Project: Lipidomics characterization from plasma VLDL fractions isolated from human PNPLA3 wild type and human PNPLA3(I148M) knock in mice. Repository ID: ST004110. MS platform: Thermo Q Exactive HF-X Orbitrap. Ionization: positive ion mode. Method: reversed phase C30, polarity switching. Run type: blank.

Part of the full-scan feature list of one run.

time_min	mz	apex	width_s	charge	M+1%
12.94	265.0905	8.9e4	6	-	-
12.96	393.3344	9.7e4	15	-	-
12.97	699.6404	2.1e5	15	-	-
12.97	421.3518	1.3e5	269	-	-
12.97	487.3609	1.2e5	63	-	-
12.97	338.2174	1.2e5	96	-	-
12.97	270.1558	1.1e5	343	-	-
12.97	224.8729	1.1e5	24	-	-
12.97	722.5008	1.0e5	9	-	-
12.97	339.0514	8.0e4	14	-	-
12.97	311.1446	7.9e4	9	-	-
12.99	721.5074	2.2e5	19	-	-
12.99	405.1255	1.4e5	242	-	-
12.99	437.3608	1.3e5	146	-	-
12.99	212.1758	1.1e5	20	-	-
12.99	466.3749	1.0e5	14	-	-
12.99	215.1389	9.7e4	7	-	-
12.99	225.1604	9.3e4	5	-	-
12.99	333.1525	9.0e4	10	-	-
13.00	728.4694	1.2e5	11	-	-
13.02	700.6395	1.4e5	26	-	-
13.02	208.1332	1.1e5	11	-	-
13.02	312.1656	9.7e4	12	-	-
13.02	321.2643	9.1e4	17	-	-
13.02	217.1196	9.1e4	8	-	-
13.02	535.5025	7.9e4	12	-	-
13.02	253.1773	7.2e4	10	-	-
13.05	792.5436	2.2e5	24	-	-
13.05	777.5516	1.6e5	18	-	-
13.05	765.5395	1.4e5	16	-	-
13.05	238.1661	1.1e5	49	-	-
13.05	328.2845	9.9e4	15	-	-
13.05	512.3011	9.7e4	26	-	-
13.05	271.1878	9.0e4	7	-	-
13.05	409.3719	8.7e4	8	-	-
13.05	263.1492	7.3e4	6	-	-
13.06	819.5541	2.1e5	20	-	-
13.06	737.5101	2.0e5	18	-	-
13.06	372.2801	1.4e5	12	-	-
13.06	344.0470	9.8e4	5	-	-
13.08	307.2490	1.2e5	73	-	-
13.08	265.1771	9.2e4	13	-	-
13.08	610.1847	8.0e4	5	-	-
13.08	210.0986	7.8e4	14	-	-
13.09	266.1475	1.2e5	48	-	-
13.09	353.2296	1.0e5	13	-	-
13.09	365.1923	7.9e4	13	-	-
13.09	242.1610	7.8e4	10	-	-
13.11	679.6350	1.3e5	98	-	-
13.11	550.5391	1.2e5	68	-	-
13.11	665.6000	1.2e5	40	-	-
13.11	335.2552	1.1e5	33	-	-
13.11	381.3403	9.5e4	16	-	-
13.13	638.6077	1.4e5	5	-	-
13.13	747.5660	1.2e5	36	-	-
13.13	222.1348	1.2e5	331	-	-
13.13	295.2129	1.1e5	8	-	-
13.13	506.5129	9.7e4	12	-	-
13.13	239.0801	8.9e4	14	-	-
13.13	223.0699	7.7e4	10	-	-
13.15	335.2191	1.0e5	70	-	-
13.16	245.1608	1.1e5	8	-	-
13.16	265.1772	8.7e4	12	-	-
13.18	378.3210	1.1e5	12	-	-
13.18	293.1968	8.5e4	12	-	-
13.18	318.3002	8.3e4	11	-	-
13.19	212.1757	8.9e4	15	-	-
13.21	264.1811	1.1e5	11	-	-
13.21	248.1868	8.5e4	7	-	-
13.21	370.3315	8.5e4	13	-	-
13.21	337.1605	8.4e4	16	-	-
13.21	407.3352	8.1e4	11	-	-
13.22	271.1879	1.1e5	20	-	-
13.22	364.3054	9.7e4	27	-	-
13.22	294.2278	9.7e4	12	-	-
13.22	475.4624	7.8e4	11	-	-
13.24	419.3152	8.6e4	4	-	-
13.28	563.5339	1.1e5	5	-	-
13.28	562.5409	1.0e5	17	-	-
13.28	295.2127	1.0e5	36	-	-
13.28	337.1981	9.8e4	9	-	-
13.28	328.2845	9.5e4	21	-	-
13.28	240.1811	8.5e4	6	-	-
13.30	430.3641	1.1e5	28	-	-
13.30	275.1465	7.8e4	7	-	-
13.30	230.1752	7.5e4	11	-	-
13.31	226.0991	1.4e5	134	-	-
13.31	714.6589	1.2e5	12	-	-
13.31	221.1012	1.0e5	30	-	-
13.31	217.1195	7.7e4	11	-	-
13.33	267.1441	8.4e4	8	-	-
13.33	225.1604	7.5e4	11	-	-
13.34	229.1047	1.0e5	36	-	-
13.34	278.1602	9.4e4	15	-	-
13.34	327.2017	8.5e4	10	-	-
13.34	353.2297	8.3e4	11	-	-
13.34	282.1174	7.1e4	7	-	-
13.36	735.6379	1.3e5	17	-	-
13.36	211.1441	1.1e5	4	-	-
13.36	256.0870	9.9e4	20	-	-
